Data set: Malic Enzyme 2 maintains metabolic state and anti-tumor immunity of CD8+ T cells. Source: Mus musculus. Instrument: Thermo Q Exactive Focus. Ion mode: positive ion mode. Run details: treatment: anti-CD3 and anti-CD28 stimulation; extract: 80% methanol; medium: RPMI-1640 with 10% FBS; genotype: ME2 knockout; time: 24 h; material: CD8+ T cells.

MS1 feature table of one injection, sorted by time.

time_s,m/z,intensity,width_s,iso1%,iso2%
899,766.491,1.3e6,5,-,-
899,740.537,1.1e6,4,8,-
900,907.941,2.2e6,14,-,-
900,830.007,2.0e6,6,-,-
900,714.914,1.7e6,6,-,-
900,868.986,1.5e6,7,-,-
900,871.995,1.1e6,5,-,-
900,738.951,1.1e6,5,-,-
900,989.944,8.9e5,6,-,-
901,744.016,4.5e5,11,18,-
901,741.036,1.8e5,11,-,-
901,866.939,2.4e6,30,-,-
901,977.962,2.3e6,12,-,-
901,856.003,1.8e6,6,-,-
901,494.527,1.7e6,9,-,-
901,704.955,1.7e6,28,-,-
901,884.477,1.6e6,5,-,-
901,849.941,1.3e6,5,-,-
901,744.437,1.2e6,20,-,-
903,506.508,2.3e6,11,-,-
903,518.015,2.0e6,26,-,-
903,965.980,1.9e6,7,-,-
903,588.511,1.7e6,10,-,-
903,748.950,1.6e6,2,-,-
903,516.903,1.3e6,11,-,-
903,102.780,1.2e6,7,-,-
903,746.919,9.5e5,23,-,-
903,739.983,7.0e5,2,-,-
903,741.984,6.9e5,2,-,-
904,180.978,1.8e6,6,-,-
904,271.973,1.2e6,9,-,-
904,741.923,1.5e5,14,-,-
905,636.976,1.7e6,5,-,-
905,786.957,1.5e6,5,-,-
905,598.907,1.1e6,5,-,-
905,81.333,8.0e5,5,-,-
906,602.485,1.7e6,5,-,-
906,534.962,1.7e6,5,-,-
906,727.939,1.6e6,13,-,-
906,457.467,1.4e6,6,-,-
